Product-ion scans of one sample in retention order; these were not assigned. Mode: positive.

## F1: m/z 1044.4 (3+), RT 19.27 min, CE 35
- Mz 964.1 Int 51
- Mz 986.6 Int 34
- Mz 987.4 Int 37
- Mz 989.5 Int 59
- Mz 996.0 Int 38
- Mz 1003.3 Int 45
- Mz 1008.9 Int 68
- Mz 1009.7 Int 43
- Mz 1012.4 Int 68
- Mz 1013.4 Int 35
- Mz 1018.4 Int 100
- Mz 1019.2 Int 69
- Mz 1022.4 Int 64
- Mz 1023.2 Int 57
- Mz 1028.5 Int 44
- Mz 1371.1 Int 53
- Mz 1480.5 Int 34
- Mz 1483.3 Int 67

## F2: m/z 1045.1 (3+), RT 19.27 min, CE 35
- Mz 953.6 Int 48
- Mz 984.0 Int 37
- Mz 987.6 Int 43
- Mz 989.5 Int 35
- Mz 990.2 Int 45
- Mz 996.4 Int 38
- Mz 1010.0 Int 49
- Mz 1013.3 Int 80
- Mz 1015.4 Int 42
- Mz 1018.8 Int 38
- Mz 1019.5 Int 100
- Mz 1020.6 Int 62
- Mz 1024.3 Int 40
- Mz 1372.0 Int 51
- Mz 1400.3 Int 49
- Mz 1429.6 Int 48
- Mz 1453.0 Int 36
- Mz 1484.2 Int 61

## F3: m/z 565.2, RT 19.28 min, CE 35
- Mz 283.7 Int 15
- Mz 356.1 Int 13
- Mz 396.9 Int 37
- Mz 450.9 Int 17
- Mz 464.3 Int 59
- Mz 476.1 Int 13
- Mz 484.8 Int 17
- Mz 487.3 Int 19
- Mz 488.9 Int 17
- Mz 494.2 Int 14
- Mz 504.8 Int 26
- Mz 514.2 Int 23
- Mz 520.1 Int 22
- Mz 533.7 Int 18
- Mz 534.4 Int 100
- Mz 546.8 Int 32
- Mz 549.6 Int 45
- Mz 556.4 Int 23

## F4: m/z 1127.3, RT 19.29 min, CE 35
- Mz 419.3 Int 5
- Mz 587.2 Int 4
- Mz 789.5 Int 5
- Mz 813.2 Int 4
- Mz 932.9 Int 3
- Mz 953.5 Int 9
- Mz 968.6 Int 3
- Mz 996.8 Int 11
- Mz 997.5 Int 12
- Mz 1024.7 Int 6
- Mz 1039.5 Int 9
- Mz 1040.7 Int 3
- Mz 1067.6 Int 40
- Mz 1068.6 Int 100
- Mz 1069.6 Int 70
- Mz 1098.4 Int 7
- Mz 1108.8 Int 39
- Mz 1109.8 Int 8

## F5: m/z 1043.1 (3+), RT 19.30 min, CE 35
- Mz 948.6 Int 24
- Mz 960.4 Int 23
- Mz 963.8 Int 27
- Mz 983.1 Int 25
- Mz 988.8 Int 61
- Mz 1008.2 Int 34
- Mz 1009.4 Int 34
- Mz 1012.2 Int 34
- Mz 1018.0 Int 100
- Mz 1025.6 Int 25
- Mz 1289.2 Int 25
- Mz 1370.3 Int 31
- Mz 1427.8 Int 50
- Mz 1445.3 Int 26
- Mz 1451.4 Int 23
- Mz 1452.2 Int 23
- Mz 1480.3 Int 22
- Mz 1482.8 Int 61

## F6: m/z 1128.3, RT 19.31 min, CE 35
- Mz 641.3 Int 10
- Mz 771.4 Int 11
- Mz 840.5 Int 12
- Mz 902.8 Int 22
- Mz 933.3 Int 11
- Mz 995.4 Int 21
- Mz 998.2 Int 14
- Mz 999.5 Int 8
- Mz 1033.3 Int 10
- Mz 1034.4 Int 15
- Mz 1042.0 Int 18
- Mz 1067.6 Int 16
- Mz 1069.6 Int 100
- Mz 1070.9 Int 36
- Mz 1100.5 Int 24
- Mz 1101.4 Int 9
- Mz 1109.5 Int 61
- Mz 1110.6 Int 39

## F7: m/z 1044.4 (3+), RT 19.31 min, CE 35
- Mz 953.6 Int 50
- Mz 964.6 Int 54
- Mz 966.0 Int 52
- Mz 970.6 Int 45
- Mz 979.5 Int 56
- Mz 983.7 Int 51
- Mz 989.3 Int 100
- Mz 990.1 Int 54
- Mz 1003.4 Int 48
- Mz 1004.3 Int 46
- Mz 1009.7 Int 94
- Mz 1012.4 Int 50
- Mz 1013.3 Int 79
- Mz 1018.7 Int 81
- Mz 1022.6 Int 49
- Mz 1371.0 Int 56
- Mz 1481.1 Int 88
- Mz 1484.1 Int 81

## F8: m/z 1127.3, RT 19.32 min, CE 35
- Mz 384.1 Int 5
- Mz 682.4 Int 4
- Mz 724.7 Int 12
- Mz 860.3 Int 6
- Mz 1000.6 Int 7
- Mz 1036.3 Int 5
- Mz 1039.5 Int 8
- Mz 1040.7 Int 13
- Mz 1064.8 Int 3
- Mz 1067.9 Int 36
- Mz 1068.6 Int 100
- Mz 1069.5 Int 53
- Mz 1098.5 Int 10
- Mz 1108.6 Int 39
- Mz 1109.6 Int 8

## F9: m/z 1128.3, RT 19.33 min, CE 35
- Mz 339.0 Int 8
- Mz 465.2 Int 4
- Mz 496.2 Int 4
- Mz 653.0 Int 5
- Mz 718.3 Int 6
- Mz 841.5 Int 9
- Mz 867.6 Int 15
- Mz 883.2 Int 5
- Mz 937.5 Int 3
- Mz 971.1 Int 6
- Mz 996.9 Int 6
- Mz 999.3 Int 12
- Mz 1067.9 Int 3
- Mz 1069.5 Int 100
- Mz 1070.4 Int 11
- Mz 1078.2 Int 5
- Mz 1084.8 Int 6
- Mz 1109.6 Int 40

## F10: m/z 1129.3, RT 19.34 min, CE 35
- Mz 946.5 Int 42
- Mz 949.2 Int 43
- Mz 997.8 Int 31
- Mz 1070.6 Int 76
- Mz 1084.5 Int 63
- Mz 1110.9 Int 26
- Mz 1112.1 Int 100

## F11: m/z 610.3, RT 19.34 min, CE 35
- Mz 174.1 Int 3
- Mz 195.1 Int 18
- Mz 224.1 Int 4
- Mz 236.2 Int 9
- Mz 365.2 Int 15
- Mz 366.2 Int 4
- Mz 368.2 Int 11
- Mz 397.2 Int 97
- Mz 398.2 Int 26
- Mz 436.1 Int 11
- Mz 437.2 Int 3
- Mz 448.2 Int 100
- Mz 449.2 Int 23
- Mz 577.2 Int 24
- Mz 578.3 Int 10
- Mz 592.2 Int 3

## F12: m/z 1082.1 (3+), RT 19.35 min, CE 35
- Mz 994.0 Int 47
- Mz 1000.7 Int 52
- Mz 1012.1 Int 76
- Mz 1012.9 Int 87
- Mz 1017.9 Int 89
- Mz 1018.8 Int 50
- Mz 1024.8 Int 76
- Mz 1027.2 Int 74
- Mz 1028.1 Int 48
- Mz 1037.3 Int 100
- Mz 1038.2 Int 71
- Mz 1042.9 Int 47
- Mz 1043.8 Int 82
- Mz 1051.0 Int 49
- Mz 1057.8 Int 51
- Mz 1061.2 Int 65
- Mz 1427.6 Int 48
- Mz 1485.0 Int 56

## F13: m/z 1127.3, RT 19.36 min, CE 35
- Mz 857.6 Int 3
- Mz 859.4 Int 7
- Mz 866.3 Int 4
- Mz 996.7 Int 6
- Mz 997.5 Int 6
- Mz 1038.6 Int 6
- Mz 1040.8 Int 5
- Mz 1063.8 Int 4
- Mz 1064.9 Int 3
- Mz 1066.7 Int 11
- Mz 1067.7 Int 32
- Mz 1068.6 Int 100
- Mz 1069.6 Int 29
- Mz 1088.3 Int 5
- Mz 1108.6 Int 40
- Mz 1109.9 Int 3

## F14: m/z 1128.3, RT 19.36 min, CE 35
- Mz 315.2 Int 15
- Mz 726.6 Int 8
- Mz 789.6 Int 7
- Mz 906.4 Int 7
- Mz 998.3 Int 18
- Mz 999.4 Int 8
- Mz 1000.1 Int 39
- Mz 1033.7 Int 25
- Mz 1039.4 Int 15
- Mz 1040.7 Int 7
- Mz 1041.6 Int 19
- Mz 1042.6 Int 16
- Mz 1053.9 Int 13
- Mz 1068.6 Int 37
- Mz 1069.4 Int 100
- Mz 1070.2 Int 15
- Mz 1085.0 Int 25
- Mz 1109.5 Int 86

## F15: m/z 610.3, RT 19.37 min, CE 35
- Mz 174.1 Int 3
- Mz 195.1 Int 17
- Mz 236.1 Int 9
- Mz 365.3 Int 14
- Mz 366.3 Int 5
- Mz 368.1 Int 12
- Mz 397.2 Int 98
- Mz 398.3 Int 23
- Mz 434.2 Int 3
- Mz 436.1 Int 14
- Mz 448.2 Int 100
- Mz 449.2 Int 22
- Mz 577.2 Int 23
- Mz 578.2 Int 8

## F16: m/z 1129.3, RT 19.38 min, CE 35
- Mz 580.1 Int 17
- Mz 755.3 Int 12
- Mz 846.2 Int 12
- Mz 859.7 Int 38
- Mz 1033.8 Int 100
- Mz 1070.5 Int 50
- Mz 1071.6 Int 38
- Mz 1084.8 Int 30
- Mz 1097.5 Int 20
- Mz 1110.6 Int 100
- Mz 1111.6 Int 42

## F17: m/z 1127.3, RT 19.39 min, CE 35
- Mz 866.3 Int 4
- Mz 901.7 Int 6
- Mz 964.2 Int 3
- Mz 969.5 Int 3
- Mz 996.4 Int 4
- Mz 997.5 Int 7
- Mz 1064.5 Int 3
- Mz 1067.5 Int 18
- Mz 1068.6 Int 100
- Mz 1069.6 Int 15
- Mz 1098.7 Int 7
- Mz 1106.7 Int 5
- Mz 1108.6 Int 27
- Mz 1109.7 Int 11

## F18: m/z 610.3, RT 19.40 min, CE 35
- Mz 174.2 Int 3
- Mz 195.1 Int 19
- Mz 236.2 Int 9
- Mz 365.2 Int 15
- Mz 366.2 Int 4
- Mz 368.1 Int 12
- Mz 397.2 Int 98
- Mz 398.2 Int 25
- Mz 434.2 Int 4
- Mz 436.1 Int 15
- Mz 448.1 Int 100
- Mz 449.2 Int 22
- Mz 577.2 Int 25
- Mz 578.3 Int 8

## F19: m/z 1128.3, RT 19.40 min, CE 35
- Mz 717.9 Int 13
- Mz 841.5 Int 19
- Mz 853.8 Int 12
- Mz 885.2 Int 4
- Mz 951.5 Int 9
- Mz 979.7 Int 5
- Mz 996.9 Int 29
- Mz 998.8 Int 11
- Mz 1016.2 Int 6
- Mz 1042.7 Int 9
- Mz 1068.7 Int 36
- Mz 1069.6 Int 100
- Mz 1070.7 Int 56
- Mz 1099.6 Int 9
- Mz 1107.9 Int 6
- Mz 1109.4 Int 41
- Mz 1110.0 Int 15

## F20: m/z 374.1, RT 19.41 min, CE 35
- Mz 177.1 Int 44
- Mz 195.1 Int 100
- Mz 203.3 Int 4
- Mz 211.9 Int 11
- Mz 283.9 Int 4
- Mz 324.7 Int 4
- Mz 330.9 Int 4
- Mz 339.1 Int 4
- Mz 344.0 Int 8
- Mz 346.1 Int 5
- Mz 355.2 Int 7
- Mz 356.3 Int 6

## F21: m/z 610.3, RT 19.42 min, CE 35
- Mz 174.2 Int 4
- Mz 195.2 Int 19
- Mz 236.2 Int 10
- Mz 365.2 Int 13
- Mz 366.2 Int 5
- Mz 368.2 Int 11
- Mz 369.2 Int 3
- Mz 397.2 Int 99
- Mz 398.2 Int 27
- Mz 436.1 Int 13
- Mz 437.1 Int 4
- Mz 448.1 Int 100
- Mz 449.2 Int 28
- Mz 577.2 Int 27
- Mz 578.3 Int 12
- Mz 592.2 Int 3

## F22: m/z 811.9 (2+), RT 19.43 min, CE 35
- Mz 665.8 Int 5
- Mz 666.6 Int 18
- Mz 680.2 Int 48
- Mz 681.0 Int 29
- Mz 722.7 Int 10
- Mz 723.4 Int 11
- Mz 728.1 Int 7
- Mz 737.0 Int 100
- Mz 737.9 Int 10
- Mz 788.3 Int 8
- Mz 789.0 Int 9
- Mz 793.6 Int 7
- Mz 1066.4 Int 8
- Mz 1164.5 Int 8
- Mz 1165.5 Int 17
- Mz 1166.5 Int 9
- Mz 1222.5 Int 8
- Mz 1223.4 Int 7

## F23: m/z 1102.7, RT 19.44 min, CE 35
- Mz 339.2 Int 7
- Mz 485.2 Int 20
- Mz 486.3 Int 21
- Mz 504.2 Int 7
- Mz 607.3 Int 9
- Mz 608.1 Int 13
- Mz 647.5 Int 26
- Mz 648.3 Int 31
- Mz 665.4 Int 100
- Mz 666.2 Int 97
- Mz 746.5 Int 7
- Mz 860.4 Int 8
- Mz 892.5 Int 8
- Mz 893.3 Int 13
- Mz 971.4 Int 10
- Mz 1044.4 Int 38
- Mz 1083.8 Int 8
- Mz 1084.6 Int 44

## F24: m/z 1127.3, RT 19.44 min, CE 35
- Mz 866.5 Int 7
- Mz 997.3 Int 6
- Mz 998.2 Int 3
- Mz 1040.7 Int 7
- Mz 1064.6 Int 3
- Mz 1066.3 Int 3
- Mz 1068.5 Int 100
- Mz 1069.6 Int 17
- Mz 1108.5 Int 25
- Mz 1109.5 Int 6

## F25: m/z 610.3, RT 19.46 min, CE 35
- Mz 174.2 Int 3
- Mz 195.2 Int 17
- Mz 224.1 Int 3
- Mz 236.2 Int 8
- Mz 365.2 Int 12
- Mz 366.3 Int 5
- Mz 368.1 Int 12
- Mz 397.2 Int 100
- Mz 398.2 Int 26
- Mz 436.1 Int 13
- Mz 448.2 Int 99
- Mz 449.3 Int 26
- Mz 577.2 Int 22
- Mz 578.2 Int 10
- Mz 592.1 Int 5

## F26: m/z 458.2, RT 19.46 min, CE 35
- Mz 151.1 Int 27
- Mz 168.2 Int 6
- Mz 210.1 Int 100
- Mz 422.1 Int 5

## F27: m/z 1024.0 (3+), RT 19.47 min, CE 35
- Mz 940.8 Int 39
- Mz 942.4 Int 39
- Mz 946.1 Int 36
- Mz 964.1 Int 72
- Mz 967.9 Int 58
- Mz 970.1 Int 100
- Mz 978.3 Int 33
- Mz 1003.5 Int 38
- Mz 1005.5 Int 36
- Mz 1006.3 Int 39
- Mz 1341.2 Int 32
- Mz 1342.1 Int 52
- Mz 1398.8 Int 35
- Mz 1399.6 Int 38
- Mz 1423.0 Int 40
- Mz 1437.4 Int 36
- Mz 1452.2 Int 39
- Mz 1454.2 Int 85

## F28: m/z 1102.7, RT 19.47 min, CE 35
- Mz 339.2 Int 7
- Mz 373.2 Int 6
- Mz 485.3 Int 16
- Mz 486.3 Int 22
- Mz 487.1 Int 11
- Mz 607.2 Int 7
- Mz 608.3 Int 12
- Mz 632.8 Int 7
- Mz 647.3 Int 23
- Mz 648.3 Int 29
- Mz 665.2 Int 69
- Mz 666.2 Int 100
- Mz 892.3 Int 7
- Mz 893.3 Int 10
- Mz 971.4 Int 5
- Mz 989.5 Int 10
- Mz 1044.3 Int 21
- Mz 1084.6 Int 42

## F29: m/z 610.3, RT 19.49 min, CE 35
- Mz 195.2 Int 16
- Mz 224.3 Int 3
- Mz 236.2 Int 8
- Mz 365.2 Int 14
- Mz 366.2 Int 5
- Mz 368.2 Int 11
- Mz 397.2 Int 100
- Mz 398.2 Int 24
- Mz 434.1 Int 3
- Mz 436.1 Int 13
- Mz 448.1 Int 96
- Mz 449.2 Int 21
- Mz 577.2 Int 23
- Mz 578.3 Int 9

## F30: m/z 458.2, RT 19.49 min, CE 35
- Mz 151.1 Int 24
- Mz 168.1 Int 5
- Mz 210.1 Int 100

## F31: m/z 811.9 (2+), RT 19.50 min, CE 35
- Mz 666.2 Int 26
- Mz 666.9 Int 19
- Mz 680.1 Int 57
- Mz 680.9 Int 63
- Mz 722.8 Int 12
- Mz 723.5 Int 21
- Mz 728.5 Int 12
- Mz 736.7 Int 73
- Mz 737.4 Int 100
- Mz 788.7 Int 21
- Mz 793.6 Int 11
- Mz 794.4 Int 9
- Mz 1066.4 Int 11
- Mz 1164.6 Int 12
- Mz 1165.5 Int 22
- Mz 1166.4 Int 22
- Mz 1222.5 Int 14
- Mz 1223.5 Int 12

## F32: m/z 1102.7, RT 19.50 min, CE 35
- Mz 339.1 Int 7
- Mz 391.2 Int 7
- Mz 485.3 Int 15
- Mz 486.2 Int 20
- Mz 504.3 Int 5
- Mz 505.2 Int 7
- Mz 599.4 Int 6
- Mz 607.3 Int 7
- Mz 608.3 Int 8
- Mz 633.2 Int 4
- Mz 647.2 Int 13
- Mz 648.3 Int 23
- Mz 665.2 Int 61
- Mz 666.3 Int 100
- Mz 892.3 Int 9
- Mz 893.4 Int 9
- Mz 1044.5 Int 17
- Mz 1084.5 Int 30

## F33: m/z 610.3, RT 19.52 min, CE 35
- Mz 195.1 Int 18
- Mz 236.2 Int 9
- Mz 365.2 Int 13
- Mz 366.1 Int 5
- Mz 368.2 Int 10
- Mz 397.2 Int 99
- Mz 398.2 Int 24
- Mz 434.3 Int 3
- Mz 436.2 Int 11
- Mz 437.1 Int 3
- Mz 448.1 Int 100
- Mz 449.1 Int 26
- Mz 577.2 Int 24
- Mz 578.3 Int 9

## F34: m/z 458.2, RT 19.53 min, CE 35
- Mz 151.1 Int 26
- Mz 168.1 Int 5
- Mz 193.2 Int 4
- Mz 210.1 Int 100
- Mz 422.1 Int 5

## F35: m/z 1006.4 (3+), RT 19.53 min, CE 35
- Mz 927.1 Int 65
- Mz 952.2 Int 44
- Mz 953.1 Int 38
- Mz 962.8 Int 100
- Mz 963.9 Int 50
- Mz 975.4 Int 69
- Mz 980.1 Int 41
- Mz 981.7 Int 71
- Mz 983.2 Int 38
- Mz 985.4 Int 52
- Mz 986.2 Int 64
- Mz 989.5 Int 99
- Mz 1225.2 Int 73
- Mz 1317.6 Int 56
- Mz 1325.2 Int 55
- Mz 1326.3 Int 70
- Mz 1381.5 Int 45
- Mz 1443.1 Int 45

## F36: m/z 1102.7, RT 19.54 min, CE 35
- Mz 339.1 Int 8
- Mz 357.0 Int 4
- Mz 485.3 Int 14
- Mz 486.2 Int 17
- Mz 504.3 Int 5
- Mz 514.3 Int 4
- Mz 607.3 Int 5
- Mz 608.4 Int 10
- Mz 647.2 Int 19
- Mz 648.3 Int 21
- Mz 665.3 Int 68
- Mz 666.2 Int 100
- Mz 875.5 Int 4
- Mz 892.4 Int 7
- Mz 893.3 Int 7
- Mz 989.4 Int 5
- Mz 1044.4 Int 22
- Mz 1084.5 Int 45

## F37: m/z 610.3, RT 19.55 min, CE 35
- Mz 174.1 Int 3
- Mz 195.2 Int 16
- Mz 224.1 Int 3
- Mz 236.2 Int 11
- Mz 365.2 Int 12
- Mz 366.2 Int 6
- Mz 368.1 Int 13
- Mz 397.2 Int 98
- Mz 398.2 Int 23
- Mz 436.1 Int 14
- Mz 448.2 Int 100
- Mz 449.2 Int 26
- Mz 577.2 Int 24
- Mz 578.3 Int 8
- Mz 592.3 Int 3

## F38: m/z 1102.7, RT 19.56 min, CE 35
- Mz 339.1 Int 10
- Mz 485.3 Int 15
- Mz 486.2 Int 16
- Mz 487.2 Int 12
- Mz 504.2 Int 7
- Mz 607.2 Int 9
- Mz 608.2 Int 9
- Mz 647.4 Int 15
- Mz 648.2 Int 26
- Mz 665.3 Int 84
- Mz 666.3 Int 100
- Mz 835.0 Int 7
- Mz 892.4 Int 8
- Mz 893.3 Int 8
- Mz 971.4 Int 10
- Mz 989.4 Int 6
- Mz 1044.3 Int 25
- Mz 1084.5 Int 52

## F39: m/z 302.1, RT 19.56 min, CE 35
- Mz 97.2 Int 4
- Mz 109.1 Int 3
- Mz 127.0 Int 8
- Mz 140.1 Int 100
- Mz 145.1 Int 20
- Mz 156.1 Int 15
- Mz 162.9 Int 27
- Mz 182.2 Int 18
- Mz 188.1 Int 15
- Mz 205.2 Int 60
- Mz 206.2 Int 16
- Mz 248.1 Int 7
- Mz 256.3 Int 4
- Mz 266.0 Int 10
- Mz 284.1 Int 50

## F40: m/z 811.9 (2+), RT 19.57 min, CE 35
- Mz 666.2 Int 19
- Mz 667.0 Int 13
- Mz 680.4 Int 100
- Mz 681.5 Int 13
- Mz 722.7 Int 13
- Mz 723.6 Int 13
- Mz 728.0 Int 10
- Mz 736.7 Int 90
- Mz 737.3 Int 54
- Mz 737.9 Int 13
- Mz 788.6 Int 24
- Mz 793.7 Int 9
- Mz 1066.4 Int 10
- Mz 1164.4 Int 10
- Mz 1165.4 Int 26
- Mz 1166.5 Int 13
- Mz 1222.5 Int 13
- Mz 1223.5 Int 8

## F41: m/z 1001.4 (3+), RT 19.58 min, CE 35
- Mz 916.0 Int 50
- Mz 921.8 Int 79
- Mz 945.3 Int 27
- Mz 946.0 Int 43
- Mz 951.8 Int 62
- Mz 957.5 Int 74
- Mz 965.4 Int 28
- Mz 970.8 Int 32
- Mz 978.1 Int 58
- Mz 980.5 Int 100
- Mz 983.6 Int 44
- Mz 1301.0 Int 28
- Mz 1309.8 Int 27
- Mz 1318.0 Int 66
- Mz 1420.2 Int 28
- Mz 1427.2 Int 28
- Mz 1435.7 Int 34
- Mz 1445.2 Int 30

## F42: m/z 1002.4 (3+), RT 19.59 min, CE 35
- Mz 910.7 Int 42
- Mz 916.3 Int 52
- Mz 921.9 Int 44
- Mz 939.5 Int 37
- Mz 942.6 Int 56
- Mz 946.1 Int 47
- Mz 951.8 Int 79
- Mz 952.6 Int 40
- Mz 957.7 Int 81
- Mz 966.2 Int 31
- Mz 977.0 Int 39
- Mz 978.0 Int 37
- Mz 980.8 Int 100
- Mz 981.6 Int 32
- Mz 984.1 Int 74
- Mz 1309.7 Int 58
- Mz 1318.2 Int 64
- Mz 1319.2 Int 43

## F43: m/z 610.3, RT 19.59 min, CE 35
- Mz 174.2 Int 3
- Mz 195.1 Int 17
- Mz 236.1 Int 9
- Mz 365.2 Int 12
- Mz 366.3 Int 4
- Mz 368.2 Int 9
- Mz 397.2 Int 95
- Mz 398.2 Int 23
- Mz 436.1 Int 11
- Mz 448.2 Int 100
- Mz 449.1 Int 22
- Mz 577.2 Int 22
- Mz 578.3 Int 8
- Mz 592.2 Int 4

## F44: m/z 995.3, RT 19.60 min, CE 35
- Mz 333.1 Int 43
- Mz 339.2 Int 12
- Mz 495.2 Int 17
- Mz 728.1 Int 14
- Mz 897.1 Int 14
- Mz 913.7 Int 13
- Mz 914.9 Int 13
- Mz 925.9 Int 22
- Mz 942.0 Int 20
- Mz 955.1 Int 23
- Mz 960.9 Int 21
- Mz 964.2 Int 22
- Mz 971.0 Int 29
- Mz 971.9 Int 14
- Mz 974.2 Int 100
- Mz 976.9 Int 24
- Mz 977.7 Int 17
- Mz 979.7 Int 52

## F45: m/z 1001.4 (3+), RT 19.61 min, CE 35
- Mz 910.5 Int 22
- Mz 916.2 Int 32
- Mz 935.8 Int 20
- Mz 941.4 Int 20
- Mz 942.7 Int 46
- Mz 945.8 Int 43
- Mz 946.8 Int 23
- Mz 951.3 Int 25
- Mz 952.1 Int 58
- Mz 957.6 Int 76
- Mz 977.9 Int 27
- Mz 980.6 Int 59
- Mz 981.5 Int 21
- Mz 984.1 Int 100
- Mz 1318.1 Int 66
- Mz 1435.6 Int 27
- Mz 1436.4 Int 25
- Mz 1437.8 Int 27

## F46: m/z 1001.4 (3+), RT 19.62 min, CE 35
- Mz 902.5 Int 28
- Mz 909.6 Int 20
- Mz 916.0 Int 33
- Mz 921.8 Int 71
- Mz 945.8 Int 33
- Mz 948.3 Int 19
- Mz 951.4 Int 52
- Mz 957.4 Int 47
- Mz 970.8 Int 21
- Mz 977.8 Int 44
- Mz 980.4 Int 100
- Mz 983.4 Int 31
- Mz 984.2 Int 39
- Mz 1309.2 Int 29
- Mz 1318.1 Int 77
- Mz 1418.1 Int 24
- Mz 1427.2 Int 25
- Mz 1435.4 Int 23

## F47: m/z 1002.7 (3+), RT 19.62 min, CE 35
- Mz 922.2 Int 65
- Mz 942.6 Int 35
- Mz 946.9 Int 34
- Mz 952.2 Int 80
- Mz 957.9 Int 51
- Mz 958.9 Int 26
- Mz 963.9 Int 26
- Mz 972.6 Int 24
- Mz 975.7 Int 30
- Mz 976.8 Int 27
- Mz 978.7 Int 32
- Mz 980.9 Int 100
- Mz 981.6 Int 26
- Mz 984.3 Int 81
- Mz 1310.4 Int 23
- Mz 1318.4 Int 41
- Mz 1319.2 Int 45
- Mz 1428.5 Int 25

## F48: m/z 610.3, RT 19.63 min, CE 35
- Mz 174.1 Int 4
- Mz 195.1 Int 16
- Mz 224.2 Int 3
- Mz 236.1 Int 8
- Mz 365.2 Int 15
- Mz 366.3 Int 6
- Mz 368.2 Int 10
- Mz 397.2 Int 94
- Mz 398.3 Int 24
- Mz 436.1 Int 12
- Mz 448.2 Int 100
- Mz 449.2 Int 24
- Mz 577.2 Int 23
- Mz 578.3 Int 9
- Mz 592.1 Int 3

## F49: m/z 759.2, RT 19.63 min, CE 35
- Mz 303.1 Int 100
- Mz 345.0 Int 5
- Mz 435.1 Int 9
- Mz 447.0 Int 4
- Mz 465.0 Int 21
- Mz 597.1 Int 8
- Mz 626.9 Int 17
- Mz 740.8 Int 4

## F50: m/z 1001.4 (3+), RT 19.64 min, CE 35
- Mz 922.0 Int 100
- Mz 939.9 Int 44
- Mz 942.0 Int 44
- Mz 945.7 Int 46
- Mz 946.7 Int 73
- Mz 957.4 Int 95
- Mz 970.8 Int 41
- Mz 974.7 Int 50
- Mz 976.4 Int 49
- Mz 978.0 Int 71
- Mz 980.2 Int 84
- Mz 981.1 Int 51
- Mz 983.5 Int 37
- Mz 984.2 Int 83
- Mz 1309.6 Int 53
- Mz 1318.0 Int 75
- Mz 1382.4 Int 37
- Mz 1419.8 Int 34

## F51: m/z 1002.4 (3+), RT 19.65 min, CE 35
- Mz 916.5 Int 38
- Mz 922.1 Int 79
- Mz 945.4 Int 27
- Mz 946.3 Int 64
- Mz 948.3 Int 48
- Mz 951.6 Int 45
- Mz 952.4 Int 52
- Mz 957.6 Int 54
- Mz 958.5 Int 33
- Mz 976.5 Int 28
- Mz 978.0 Int 49
- Mz 980.3 Int 32
- Mz 981.1 Int 81
- Mz 984.2 Int 87
- Mz 1318.4 Int 100
- Mz 1420.3 Int 31
- Mz 1428.6 Int 26
- Mz 1437.5 Int 26

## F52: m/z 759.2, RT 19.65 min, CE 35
- Mz 303.1 Int 100
- Mz 345.1 Int 6
- Mz 429.0 Int 3
- Mz 435.1 Int 10
- Mz 465.1 Int 17
- Mz 579.1 Int 4
- Mz 597.0 Int 7
- Mz 626.9 Int 15

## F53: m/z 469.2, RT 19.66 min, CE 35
- Mz 144.9 Int 10
- Mz 163.1 Int 6
- Mz 205.2 Int 4
- Mz 283.2 Int 4
- Mz 284.2 Int 4
- Mz 289.1 Int 10
- Mz 307.1 Int 13
- Mz 330.4 Int 3
- Mz 331.3 Int 5
- Mz 380.4 Int 3
- Mz 405.3 Int 4
- Mz 415.1 Int 5
- Mz 421.3 Int 6
- Mz 433.0 Int 25
- Mz 450.5 Int 37
- Mz 451.1 Int 100
- Mz 452.1 Int 9

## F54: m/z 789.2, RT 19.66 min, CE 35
- Mz 318.1 Int 13
- Mz 333.1 Int 100
- Mz 375.1 Int 4
- Mz 465.1 Int 3
- Mz 495.0 Int 6
- Mz 627.0 Int 4
- Mz 656.9 Int 9

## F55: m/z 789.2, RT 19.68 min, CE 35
- Mz 318.1 Int 16
- Mz 333.1 Int 100
- Mz 375.2 Int 5
- Mz 465.1 Int 3
- Mz 494.9 Int 9
- Mz 626.9 Int 4
- Mz 656.9 Int 7

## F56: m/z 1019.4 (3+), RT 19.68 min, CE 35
- Mz 920.6 Int 24
- Mz 933.9 Int 29
- Mz 942.0 Int 24
- Mz 954.8 Int 28
- Mz 960.6 Int 22
- Mz 963.7 Int 25
- Mz 966.5 Int 24
- Mz 969.5 Int 36
- Mz 970.2 Int 38
- Mz 974.3 Int 23
- Mz 975.6 Int 100
- Mz 980.7 Int 29
- Mz 993.0 Int 27
- Mz 994.6 Int 37
- Mz 998.6 Int 60
- Mz 1002.0 Int 53
- Mz 1004.6 Int 22
- Mz 1345.1 Int 26

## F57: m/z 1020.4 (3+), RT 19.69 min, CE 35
- Mz 939.9 Int 71
- Mz 954.5 Int 30
- Mz 959.6 Int 29
- Mz 960.7 Int 40
- Mz 964.3 Int 39
- Mz 966.4 Int 29
- Mz 970.0 Int 68
- Mz 975.4 Int 67
- Mz 976.1 Int 100
- Mz 979.7 Int 31
- Mz 983.2 Int 30
- Mz 994.7 Int 28
- Mz 996.2 Int 59
- Mz 998.9 Int 68
- Mz 1002.0 Int 73
- Mz 1004.5 Int 28
- Mz 1345.3 Int 49
- Mz 1346.1 Int 36

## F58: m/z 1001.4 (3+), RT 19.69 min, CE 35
- Mz 916.1 Int 23
- Mz 921.7 Int 31
- Mz 945.9 Int 41
- Mz 948.8 Int 21
- Mz 951.6 Int 40
- Mz 952.5 Int 28
- Mz 957.3 Int 35
- Mz 958.1 Int 25
- Mz 972.0 Int 24
- Mz 975.0 Int 27
- Mz 977.6 Int 26
- Mz 978.3 Int 21
- Mz 980.6 Int 100
- Mz 984.2 Int 49
- Mz 1309.1 Int 30
- Mz 1309.8 Int 23
- Mz 1318.2 Int 37
- Mz 1435.7 Int 24

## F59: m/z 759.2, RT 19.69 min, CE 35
- Mz 303.0 Int 100
- Mz 345.2 Int 4
- Mz 434.9 Int 8
- Mz 447.0 Int 10
- Mz 451.1 Int 4
- Mz 465.0 Int 17
- Mz 477.0 Int 4
- Mz 579.0 Int 4
- Mz 596.9 Int 7
- Mz 626.9 Int 9
- Mz 642.1 Int 6
- Mz 660.1 Int 6
- Mz 671.6 Int 9
- Mz 679.2 Int 5
- Mz 682.4 Int 3
- Mz 730.5 Int 5
- Mz 738.4 Int 5
- Mz 741.1 Int 4

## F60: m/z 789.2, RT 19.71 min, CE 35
- Mz 317.1 Int 3
- Mz 318.1 Int 17
- Mz 333.0 Int 100
- Mz 375.1 Int 7
- Mz 465.1 Int 11
- Mz 495.0 Int 9
- Mz 627.0 Int 5
- Mz 656.8 Int 8

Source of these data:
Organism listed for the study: Spinacia oleracea
Instrument: LTQ-FT (Thermo Fisher Scientific)
Run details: organism: Spinacia oleracea; treatment: no film; cultivar: Nihon; tissue: leaf
